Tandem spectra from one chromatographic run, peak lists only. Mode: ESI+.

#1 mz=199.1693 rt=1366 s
53.0025[10%];55.0544[14%];69.0701[100%];83.0851[5%];111.1165[74%]

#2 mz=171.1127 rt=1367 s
55.0543[6%];57.0576[12%];72.0447[14%];84.0805[8%];89.0707[8%];108.0807[11%];111.0909[7%];125.1077[100%];171.1135[83%]

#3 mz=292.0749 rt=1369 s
56.9574[3%];64.0040[3%];65.0387[66%];67.0419[23%];73.9623[3%];80.9956[3%];84.0379[4%];92.0497[5%];93.0334[7%];94.0529[36%];95.0601[25%];108.0440[37%];134.0596[35%];150.0550[6%];173.1787[4%];183.0798[5%];184.0872[19%];198.0214[58%];226.0979[41%];251.3167[5%];273.1942[4%];292.0727[100%]

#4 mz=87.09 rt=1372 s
53.0390[11%];58.0656[7%];70.0650[100%];87.0918[14%]

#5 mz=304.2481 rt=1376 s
53.0024[5%];55.0544[12%];69.0701[77%];111.1164[100%];199.1682[13%]

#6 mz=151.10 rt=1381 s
64.9275[42%];76.9526[5%];77.8823[5%];89.0596[10%];127.9955[100%];130.1178[6%]

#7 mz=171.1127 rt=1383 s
55.0543[6%];57.0575[10%];72.0447[14%];84.0803[8%];89.0707[8%];108.0807[11%];111.0909[6%];125.1078[100%];171.1135[76%]

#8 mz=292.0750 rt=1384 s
64.8961[5%];65.0387[68%];66.9841[4%];67.0415[37%];85.0568[5%];92.0497[8%];93.0334[22%];94.0529[46%];95.0601[26%];108.0442[40%];134.0595[34%];184.0871[13%];198.0215[66%];226.0979[30%];292.0729[100%]

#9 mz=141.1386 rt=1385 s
56.0498[8%];64.0215[7%];70.0649[100%];71.0078[6%];72.0805[34%];79.9765[6%];95.0601[32%];96.0809[34%];97.0757[77%];98.0961[54%];100.0242[10%];112.0994[10%];118.0349[8%];124.1129[12%];127.0343[6%];141.1382[58%]

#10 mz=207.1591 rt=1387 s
55.0547[18%];57.0701[33%];70.9930[4%];83.0851[6%];84.9699[3%];89.0596[100%];101.0955[9%];133.0859[20%];151.0959[9%];165.1131[7%];172.9218[4%];196.0441[5%]

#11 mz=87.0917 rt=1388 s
53.0390[11%];58.0656[7%];70.0650[100%];87.0919[15%]

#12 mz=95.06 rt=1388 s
51.9144[4%];53.9977[100%];54.0342[43%];54.9545[5%];60.0174[4%];60.9485[4%];68.0497[5%];95.0600[63%]

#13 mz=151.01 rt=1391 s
56.9912[4%];62.0852[4%];64.9275[64%];93.0164[5%];127.9958[100%];151.0115[17%]

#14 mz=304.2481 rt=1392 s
53.0024[5%];55.0544[10%];69.0701[65%];83.0852[3%];111.1164[100%];199.1684[13%]

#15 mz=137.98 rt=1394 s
70.8927[15%];79.1118[16%];82.9947[15%];94.0658[31%];95.0680[100%];96.9570[65%];111.0553[17%];111.0631[26%]

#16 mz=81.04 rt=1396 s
53.9977[23%];54.0343[100%]

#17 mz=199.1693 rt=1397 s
53.0023[7%];55.0544[15%];69.0701[100%];111.1164[58%];158.1531[3%]

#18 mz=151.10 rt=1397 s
64.9275[49%];80.9459[3%];89.0596[7%];99.8820[4%];112.1253[3%];123.9649[8%];124.8507[4%];127.9957[100%]

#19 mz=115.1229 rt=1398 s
55.0544[31%];57.0575[6%];72.0806[100%];74.0966[13%];98.0961[5%];115.1234[4%]

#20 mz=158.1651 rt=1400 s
68.0539[4%];70.0650[60%];72.0805[100%];87.0919[6%];98.0960[66%];102.0910[5%];141.1387[12%];158.1663[11%]

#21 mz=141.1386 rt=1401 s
56.0498[7%];70.0650[87%];72.0805[58%];95.0601[25%];96.0809[34%];97.0758[100%];98.0960[54%];112.0994[13%];124.1117[31%];134.9919[6%];141.1387[41%]

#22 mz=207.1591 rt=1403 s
53.0023[4%];55.0547[9%];57.0702[31%];73.0650[5%];89.0597[100%];101.0965[17%];124.0868[7%];133.0860[10%];145.1224[4%];151.0960[8%]

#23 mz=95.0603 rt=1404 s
53.9978[100%];54.0343[59%];68.0497[5%];95.0601[42%]

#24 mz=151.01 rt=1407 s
64.9276[44%];89.0596[4%];123.9637[5%];127.9957[100%];151.0110[23%]

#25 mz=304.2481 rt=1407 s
53.0025[5%];55.0545[10%];69.0701[69%];111.1164[100%];199.1687[15%]

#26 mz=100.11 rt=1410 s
55.0544[51%];72.0811[29%];82.0653[11%];83.0859[34%];100.1124[100%]

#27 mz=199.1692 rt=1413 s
53.0023[4%];55.0545[15%];69.0701[100%];111.1165[63%];158.1531[3%]

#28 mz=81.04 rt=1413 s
53.9978[36%];54.0344[100%]

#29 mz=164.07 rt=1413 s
82.0139[4%];100.0243[100%];118.0348[57%];123.0406[13%];141.0513[5%]

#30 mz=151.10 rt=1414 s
64.9275[46%];81.0447[3%];89.0596[4%];109.9854[4%];127.9957[100%]

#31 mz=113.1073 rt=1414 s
56.0498[5%];58.0653[9%];70.0651[100%];72.0805[5%];95.0601[12%];96.0809[50%];113.1069[32%]

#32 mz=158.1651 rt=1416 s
55.0547[6%];58.0303[4%];70.0651[54%];72.0806[100%];93.0471[5%];98.0960[59%];114.1109[6%];117.1015[5%];128.8600[5%];133.9375[6%];141.1388[12%];158.1645[9%]

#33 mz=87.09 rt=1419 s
53.0391[12%];58.0651[7%];70.0651[100%];87.0921[18%]

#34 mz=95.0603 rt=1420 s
53.9979[100%];54.0340[71%];68.0497[4%];95.0604[46%]

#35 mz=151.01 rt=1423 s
53.9989[3%];64.9275[53%];89.0597[5%];123.9650[4%];125.9804[3%];127.9957[100%];151.0115[22%]

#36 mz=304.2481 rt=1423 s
53.0027[4%];55.0544[10%];69.0700[74%];71.0493[3%];111.1164[100%];199.1683[14%]

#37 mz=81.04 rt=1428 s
53.9978[34%];54.0343[100%]

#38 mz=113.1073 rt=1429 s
58.0652[11%];70.0650[100%];72.0805[7%];79.0545[6%];81.0572[4%];95.0599[20%];96.0809[64%];113.1069[36%]

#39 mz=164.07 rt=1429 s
100.0243[100%];118.0350[73%];123.0406[12%];129.1100[5%];141.0513[19%]

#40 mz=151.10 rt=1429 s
64.9274[42%];89.0596[14%];123.9636[4%];127.9957[100%]

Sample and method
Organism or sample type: Homo sapiens
MS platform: Q Exactive
Preparation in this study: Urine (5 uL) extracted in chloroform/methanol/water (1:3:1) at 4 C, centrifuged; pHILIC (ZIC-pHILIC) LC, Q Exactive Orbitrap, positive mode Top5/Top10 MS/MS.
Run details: clinical group: resistant hypertension patients; material: urine; method: pHILIC, Q Exactive, positive mode MS/MS; extract: chloroform/methanol/water (1:3:1); smoking: ExSmoker
Study: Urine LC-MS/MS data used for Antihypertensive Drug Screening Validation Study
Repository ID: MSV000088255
